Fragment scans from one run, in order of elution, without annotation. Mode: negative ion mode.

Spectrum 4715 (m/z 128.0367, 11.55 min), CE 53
mzs = [68.1302, 73.0524, 74.6484, 75.8497, 76.6854, 76.7973, 79.3109, 82.2978, 83.9807, 84.3764, 84.9437, 86.6828];
intensities = [42.75, 39.04, 38.82, 39.14, 46.24, 40.84, 43.48, 43.26, 39.60, 40.36, 100.00, 44.73];

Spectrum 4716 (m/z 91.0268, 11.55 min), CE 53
mzs = [51.0285, 53.3282, 56.8145, 58.5426, 63.5235, 86.6963];
intensities = [78.42, 68.90, 72.80, 85.74, 98.63, 100.00];

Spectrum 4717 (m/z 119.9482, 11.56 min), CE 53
mzs = [50.1316, 50.5150, 51.8638, 56.7572, 57.5736, 61.9883, 64.6814, 70.6168, 75.1139, 91.9938, 96.1412, 104.2650];
intensities = [9.28, 9.85, 11.51, 10.49, 10.94, 100.00, 13.40, 11.35, 12.08, 14.72, 13.04, 15.52];

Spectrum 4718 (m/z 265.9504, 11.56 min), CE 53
mzs = [61.9883, 91.9931, 129.6806];
intensities = [100.00, 20.74, 13.39];

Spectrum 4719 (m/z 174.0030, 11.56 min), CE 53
mzs = [57.0104, 57.0569, 61.9884, 80.9808];
intensities = [10.50, 11.01, 100.00, 12.21];

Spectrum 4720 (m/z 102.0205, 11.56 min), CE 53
mzs = [59.6383, 60.6708, 67.3281];
intensities = [92.04, 100.00, 90.33];

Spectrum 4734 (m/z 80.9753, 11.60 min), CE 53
mzs = [61.5206, 64.3227, 66.1759, 67.9025, 76.3775];
intensities = [98.05, 97.12, 100.00, 91.85, 93.80];

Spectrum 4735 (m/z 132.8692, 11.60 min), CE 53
mzs = [55.0489, 68.9958, 74.9734, 91.9919, 101.0597, 132.8693];
intensities = [8.23, 48.17, 8.88, 31.76, 9.97, 100.00];

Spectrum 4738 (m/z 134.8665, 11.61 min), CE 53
mzs = [65.0145, 88.0564, 92.0267, 107.9422, 114.8862, 134.8669];
intensities = [10.41, 9.36, 38.79, 9.48, 9.52, 100.00];

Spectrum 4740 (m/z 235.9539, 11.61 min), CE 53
mzs = [61.9882, 66.9905, 73.0123, 78.1011];
intensities = [100.00, 9.14, 9.39, 11.11];

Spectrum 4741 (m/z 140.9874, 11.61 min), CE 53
mzs = [77.7433, 90.7528, 91.9884, 91.9941, 97.3657, 102.5155, 122.7896];
intensities = [38.16, 37.60, 85.25, 100.00, 38.84, 41.38, 48.41];

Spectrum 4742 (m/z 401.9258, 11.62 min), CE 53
mzs = [54.9449, 61.9883, 91.9938, 184.9583, 190.8755, 237.2632, 242.0271, 284.0107, 333.1100];
intensities = [13.42, 100.00, 41.28, 17.96, 15.53, 17.21, 18.70, 20.42, 17.58];

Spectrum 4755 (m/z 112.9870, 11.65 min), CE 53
mzs = [68.9958, 84.9915, 112.9873];
intensities = [100.00, 3.02, 4.42];

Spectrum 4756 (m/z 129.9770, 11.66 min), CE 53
mzs = [61.9883, 91.9901];
intensities = [100.00, 2.03];

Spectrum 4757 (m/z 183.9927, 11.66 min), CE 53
mzs = [68.9959, 69.9958, 69.9990, 101.0540, 112.9869, 113.9904];
intensities = [100.00, 8.70, 46.88, 9.06, 11.76, 22.45];

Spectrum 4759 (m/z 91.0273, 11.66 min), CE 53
mzs = [66.2848, 83.3701, 87.0384];
intensities = [91.26, 83.40, 100.00];

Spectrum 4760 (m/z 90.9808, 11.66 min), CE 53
mzs = [59.7673, 60.5600, 63.3736, 65.2290, 70.8860, 71.5202, 81.7112, 84.2008];
intensities = [74.37, 64.94, 78.56, 98.83, 75.39, 100.00, 88.96, 87.11];

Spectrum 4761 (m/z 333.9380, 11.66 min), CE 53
mzs = [52.9981, 60.0106, 61.8958, 61.9884, 217.9442, 286.0473];
intensities = [9.68, 9.52, 8.91, 100.00, 11.07, 10.60];

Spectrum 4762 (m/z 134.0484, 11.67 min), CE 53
mzs = [59.9448, 91.9902, 101.8605, 104.1271, 107.0375, 134.0486];
intensities = [18.15, 37.33, 26.81, 22.41, 38.04, 100.00];

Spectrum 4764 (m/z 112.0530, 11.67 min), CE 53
mzs = [58.1792, 63.3292, 73.5778, 76.9929, 80.9881, 112.0531];
intensities = [39.77, 35.28, 38.01, 36.96, 38.92, 100.00];

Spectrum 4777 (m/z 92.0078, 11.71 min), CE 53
mzs = [70.4039, 84.2161];
intensities = [94.96, 100.00];

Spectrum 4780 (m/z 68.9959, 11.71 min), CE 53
mzs = [69.0095];
intensities = [100.00];

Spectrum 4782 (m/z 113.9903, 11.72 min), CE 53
mzs = [50.2387, 51.8611, 68.2955, 75.7864];
intensities = [76.56, 86.77, 90.82, 100.00];

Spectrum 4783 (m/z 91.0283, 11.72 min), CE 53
mzs = [50.3187, 53.0304, 53.7093, 57.6284, 60.5960];
intensities = [94.29, 100.00, 93.80, 99.66, 94.78];

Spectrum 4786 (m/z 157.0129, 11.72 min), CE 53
mzs = [74.0590, 89.0253, 91.9901, 127.9882];
intensities = [64.65, 97.12, 100.00, 89.65];

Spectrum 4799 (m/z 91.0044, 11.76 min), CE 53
mzs = [56.4852, 58.4514, 63.4145, 74.9485];
intensities = [90.99, 100.00, 94.06, 89.86];

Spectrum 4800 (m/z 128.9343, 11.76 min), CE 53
mzs = [72.4642, 84.9439, 87.1788, 91.9795, 110.3733];
intensities = [28.54, 100.00, 34.62, 36.96, 32.71];

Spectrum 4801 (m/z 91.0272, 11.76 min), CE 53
mzs = [50.4105, 63.9627, 65.9241, 84.0538];
intensities = [92.43, 98.19, 100.00, 85.40];

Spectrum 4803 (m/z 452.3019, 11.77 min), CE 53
mzs = [50.9499, 75.9149, 129.9091, 194.2289, 203.9180, 383.7095];
intensities = [68.16, 73.83, 84.86, 84.86, 88.62, 100.00];

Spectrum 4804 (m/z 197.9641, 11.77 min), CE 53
mzs = [61.9884, 68.9961, 71.0450, 91.9901, 124.9820, 137.8581];
intensities = [100.00, 9.11, 7.73, 23.05, 7.52, 7.69];

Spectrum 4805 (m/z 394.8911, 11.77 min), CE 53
mzs = [91.9933, 102.9502, 192.2621, 213.0048, 239.4619];
intensities = [100.00, 68.07, 63.72, 68.80, 55.71];

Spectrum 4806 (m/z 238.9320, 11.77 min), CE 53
mzs = [61.5770, 83.3059, 107.4357, 121.6058, 147.0070, 163.2643];
intensities = [60.55, 72.07, 68.07, 74.76, 100.00, 85.11];

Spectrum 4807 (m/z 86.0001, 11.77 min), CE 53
mzs = [50.0258, 58.2143, 64.0306];
intensities = [94.04, 100.00, 85.74];

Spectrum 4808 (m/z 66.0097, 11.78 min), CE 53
mzs = [51.3834, 54.3425, 61.6223, 66.0099];
intensities = [3.55, 4.04, 3.74, 100.00];

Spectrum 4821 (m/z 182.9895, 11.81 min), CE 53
mzs = [68.9959, 112.9870];
intensities = [100.00, 25.00];

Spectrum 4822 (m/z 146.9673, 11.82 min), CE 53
mzs = [61.9883];
intensities = [100.00];

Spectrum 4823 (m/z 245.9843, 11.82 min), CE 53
mzs = [55.9868, 61.9883, 63.2549, 114.0913, 156.6083, 171.4464];
intensities = [3.40, 100.00, 4.15, 4.16, 4.34, 4.38];

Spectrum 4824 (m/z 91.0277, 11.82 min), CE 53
mzs = [62.1384, 70.5765, 82.0998];
intensities = [100.00, 76.22, 93.60];

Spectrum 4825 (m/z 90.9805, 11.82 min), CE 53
mzs = [63.3317, 63.3769, 78.4192, 81.3382];
intensities = [84.08, 83.54, 84.33, 100.00];

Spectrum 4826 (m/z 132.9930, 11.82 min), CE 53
mzs = [60.9271, 68.9959, 91.9909];
intensities = [19.11, 100.00, 25.37];

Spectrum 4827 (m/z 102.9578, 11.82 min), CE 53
mzs = [52.8250, 88.5341, 91.9919];
intensities = [47.53, 66.31, 100.00];

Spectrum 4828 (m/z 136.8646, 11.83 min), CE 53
mzs = [57.0112, 64.6212, 69.5465, 75.2426, 80.5010, 88.2389, 89.4604, 115.5399, 125.2023, 136.8644];
intensities = [23.27, 23.75, 23.44, 24.79, 27.93, 28.52, 25.37, 29.93, 28.69, 100.00];

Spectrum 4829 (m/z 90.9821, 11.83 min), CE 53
mzs = [52.6216, 76.6505, 80.0132, 80.3146];
intensities = [83.64, 89.26, 100.00, 93.60];

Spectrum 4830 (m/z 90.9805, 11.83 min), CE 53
mzs = [54.9990, 56.5623, 58.4666, 68.4869, 76.2354];
intensities = [73.63, 73.63, 78.66, 85.35, 100.00];

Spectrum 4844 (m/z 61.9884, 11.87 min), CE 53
mzs = [61.9883];
intensities = [100.00];

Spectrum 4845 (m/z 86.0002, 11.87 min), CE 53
mzs = [58.2962, 63.1073, 63.7538, 63.9489, 86.0002];
intensities = [21.56, 24.00, 18.76, 23.28, 100.00];

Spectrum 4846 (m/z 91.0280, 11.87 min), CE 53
mzs = [87.9256];
intensities = [100.00];

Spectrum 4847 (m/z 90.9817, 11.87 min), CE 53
mzs = [59.0482, 67.0607, 69.3361, 70.7846, 84.0270, 86.6993];
intensities = [84.96, 79.88, 80.52, 87.84, 95.70, 100.00];

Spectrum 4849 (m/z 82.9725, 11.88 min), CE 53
mzs = [74.2039, 75.0392];
intensities = [100.00, 94.05];

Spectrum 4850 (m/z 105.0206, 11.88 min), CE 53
mzs = [53.6034, 54.0716, 54.4144, 59.0138, 63.6050, 78.2221, 78.4753];
intensities = [20.20, 18.43, 14.45, 100.00, 19.43, 21.03, 17.53];

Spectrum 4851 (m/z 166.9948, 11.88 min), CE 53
mzs = [68.9958, 72.2878, 91.9891, 96.7816];
intensities = [100.00, 37.26, 83.59, 35.89];

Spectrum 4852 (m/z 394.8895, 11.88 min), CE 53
mzs = [57.0831, 87.9261, 91.9924, 105.0652, 304.6921, 329.7337, 381.4360];
intensities = [32.64, 36.94, 100.00, 38.53, 34.42, 40.72, 34.28];

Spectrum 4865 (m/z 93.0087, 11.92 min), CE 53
mzs = [57.7252, 59.8819, 93.0103];
intensities = [80.66, 81.88, 100.00];

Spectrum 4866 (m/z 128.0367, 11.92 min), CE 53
mzs = [54.5028, 54.8184, 59.9677, 68.1804, 91.9909, 94.4978, 104.4295, 115.6398, 128.0369];
intensities = [5.51, 5.31, 5.03, 5.93, 11.90, 6.33, 6.37, 5.90, 100.00];

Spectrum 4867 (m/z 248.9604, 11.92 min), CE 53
mzs = [51.7660, 54.4835, 74.7367, 75.4901, 91.9904, 109.8076, 112.9872, 167.7589, 189.8884, 193.3534];
intensities = [33.59, 27.34, 31.93, 30.20, 70.95, 36.33, 100.00, 32.13, 34.57, 36.52];

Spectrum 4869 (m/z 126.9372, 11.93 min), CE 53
mzs = [59.6365, 82.9467, 85.6763];
intensities = [35.93, 100.00, 41.69];

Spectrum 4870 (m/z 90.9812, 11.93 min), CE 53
mzs = [62.7730, 67.0538];
intensities = [90.58, 100.00];

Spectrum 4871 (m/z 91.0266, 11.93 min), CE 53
mzs = [69.5888, 74.0420];
intensities = [83.11, 100.00];

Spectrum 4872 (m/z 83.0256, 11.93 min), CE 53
mzs = [51.3013, 52.0451, 56.1550, 59.7616, 73.8555, 74.1027, 83.0257];
intensities = [26.49, 25.81, 31.69, 28.86, 35.03, 29.03, 100.00];

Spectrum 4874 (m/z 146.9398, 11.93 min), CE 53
mzs = [61.9884];
intensities = [100.00];

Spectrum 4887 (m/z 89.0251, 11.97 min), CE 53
mzs = [71.0142, 75.9399, 89.0251];
intensities = [4.96, 3.81, 100.00];

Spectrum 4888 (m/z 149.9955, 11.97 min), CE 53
mzs = [58.8556, 73.2655, 91.9907, 98.3099, 106.0062, 148.4634];
intensities = [67.38, 61.28, 100.00, 61.82, 78.32, 68.07];

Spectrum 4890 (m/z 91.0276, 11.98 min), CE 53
mzs = [57.6288, 59.1036, 63.1142, 79.9930];
intensities = [81.49, 90.38, 83.30, 100.00];

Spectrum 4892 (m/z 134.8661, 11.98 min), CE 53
mzs = [50.9521, 54.0334, 63.9403, 65.0147, 75.9236, 91.9889, 92.0263, 115.0019, 134.8667];
intensities = [7.88, 8.23, 8.73, 22.60, 7.76, 10.75, 41.33, 8.51, 100.00];

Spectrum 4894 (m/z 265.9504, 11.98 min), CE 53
mzs = [61.9884, 86.0566, 142.0965, 172.8163];
intensities = [100.00, 12.37, 11.25, 14.78];

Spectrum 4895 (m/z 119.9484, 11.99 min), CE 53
mzs = [52.3036, 55.4271, 61.9883, 85.9645, 91.5936, 100.5969, 108.5844, 109.2180];
intensities = [12.65, 12.81, 100.00, 15.42, 13.34, 14.89, 14.62, 15.34];

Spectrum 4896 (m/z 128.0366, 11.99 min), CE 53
mzs = [78.9582, 84.9436, 91.9931, 122.8015];
intensities = [39.55, 100.00, 40.38, 45.95];

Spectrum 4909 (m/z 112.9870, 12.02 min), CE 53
mzs = [68.9958, 84.9912, 112.9869];
intensities = [100.00, 2.38, 2.39];

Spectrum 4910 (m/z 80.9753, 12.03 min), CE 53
mzs = [59.9726, 60.0754, 61.9802, 65.0581, 68.9822, 71.0759, 76.0760];
intensities = [83.69, 64.45, 89.31, 72.12, 85.45, 79.35, 100.00];

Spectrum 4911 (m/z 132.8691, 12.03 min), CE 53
mzs = [50.9010, 55.0412, 67.0465, 68.9959, 86.0551, 91.9903, 127.0378, 132.8694];
intensities = [8.55, 8.59, 8.25, 41.80, 11.10, 34.62, 12.94, 100.00];

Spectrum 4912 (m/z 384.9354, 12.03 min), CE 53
mzs = [75.0070, 86.9343, 91.9932, 112.9873, 234.8573, 338.4026];
intensities = [54.35, 52.25, 50.59, 100.00, 54.49, 61.18];

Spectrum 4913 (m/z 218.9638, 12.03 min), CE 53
mzs = [76.9705, 91.9907, 154.9488, 172.9593];
intensities = [14.62, 6.15, 100.00, 15.53];

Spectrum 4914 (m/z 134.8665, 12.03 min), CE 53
mzs = [65.0147, 66.0101, 91.9924, 92.0262, 134.8668];
intensities = [16.36, 9.41, 9.49, 45.12, 100.00];

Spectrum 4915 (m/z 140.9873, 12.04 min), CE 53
mzs = [63.2156, 66.1829, 66.8336, 71.3058, 84.3419, 90.8847, 120.9055, 132.8882];
intensities = [88.82, 87.99, 82.13, 81.54, 76.66, 100.00, 88.53, 88.57];

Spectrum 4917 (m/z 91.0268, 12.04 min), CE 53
mzs = [52.0805, 58.2888, 59.4575, 66.2465, 69.9206, 72.4518, 73.5992];
intensities = [81.64, 77.25, 86.82, 85.45, 86.91, 100.00, 84.57];

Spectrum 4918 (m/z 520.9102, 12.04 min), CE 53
mzs = [88.0983, 91.9882, 91.9941, 97.1277, 287.2236, 469.9917];
intensities = [42.24, 100.00, 90.14, 37.99, 49.02, 48.24];

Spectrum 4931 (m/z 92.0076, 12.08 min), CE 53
mzs = [50.2497, 56.2526, 56.9171, 64.9483, 68.4908, 72.4936, 76.1704, 78.8566, 85.3060];
intensities = [83.23, 100.00, 87.70, 80.03, 88.27, 86.99, 97.94, 85.15, 85.50];

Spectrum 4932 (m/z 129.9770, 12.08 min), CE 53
mzs = [61.9884];
intensities = [100.00];

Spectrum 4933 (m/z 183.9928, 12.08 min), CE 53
mzs = [50.9517, 68.9959, 69.9994, 91.9879, 91.9936, 113.9905, 162.2028];
intensities = [7.45, 100.00, 40.55, 17.21, 18.98, 10.47, 8.90];

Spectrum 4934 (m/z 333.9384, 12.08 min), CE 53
mzs = [61.9883, 75.1038, 91.9894, 301.0822];
intensities = [100.00, 6.54, 12.00, 8.97];

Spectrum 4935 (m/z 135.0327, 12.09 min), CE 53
mzs = [65.0146, 89.0254, 91.9915, 92.0262, 126.8683, 135.0330];
intensities = [29.09, 20.27, 25.27, 100.00, 16.93, 70.13];

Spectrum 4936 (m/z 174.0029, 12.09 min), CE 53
mzs = [51.7433, 61.7663, 61.9883, 70.0921, 141.5655, 155.9492];
intensities = [9.44, 8.58, 100.00, 8.37, 9.97, 10.66];

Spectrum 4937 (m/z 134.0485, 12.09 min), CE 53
mzs = [58.0134, 85.9496, 91.9918, 107.0378, 118.0943, 134.0494];
intensities = [21.91, 25.61, 100.00, 43.68, 24.60, 77.39];

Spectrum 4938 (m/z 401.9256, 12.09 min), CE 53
mzs = [61.9884, 75.0125, 91.9928, 179.9571, 205.8540, 313.0281, 340.1864];
intensities = [100.00, 10.44, 16.39, 11.05, 11.94, 11.41, 12.15];

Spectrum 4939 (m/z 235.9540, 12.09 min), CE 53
mzs = [53.7046, 54.1261, 60.2254, 61.9884, 66.7057, 111.8816, 122.5835];
intensities = [12.68, 12.21, 11.43, 100.00, 11.13, 15.80, 14.42];

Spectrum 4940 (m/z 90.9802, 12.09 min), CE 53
mzs = [59.4908, 60.2559, 61.5917, 63.1446, 77.6769];
intensities = [90.62, 100.00, 87.01, 91.89, 91.02];

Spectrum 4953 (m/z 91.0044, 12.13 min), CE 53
mzs = [52.5385, 77.4204];
intensities = [88.18, 100.00];

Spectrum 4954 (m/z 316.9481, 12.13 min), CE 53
mzs = [90.0863, 91.9918, 112.9874, 119.0878, 157.9330, 202.0828, 221.9405];
intensities = [20.13, 100.00, 43.24, 20.65, 21.66, 23.39, 24.17];

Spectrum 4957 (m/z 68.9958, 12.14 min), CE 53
mzs = [55.0769, 56.5817];
intensities = [100.00, 95.33];

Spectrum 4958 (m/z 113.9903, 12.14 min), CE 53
mzs = [57.6018, 60.6341, 73.4433, 76.7371, 84.5574, 84.7691, 90.5035];
intensities = [88.62, 81.98, 84.12, 92.80, 85.86, 100.00, 98.47];

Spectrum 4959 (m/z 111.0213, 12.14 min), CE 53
mzs = [53.0329, 78.9601, 90.9154, 91.9908, 111.0215];
intensities = [46.61, 72.75, 52.15, 67.24, 100.00];

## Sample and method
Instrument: Thermo Q Exactive Orbitrap
Run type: blank
Title: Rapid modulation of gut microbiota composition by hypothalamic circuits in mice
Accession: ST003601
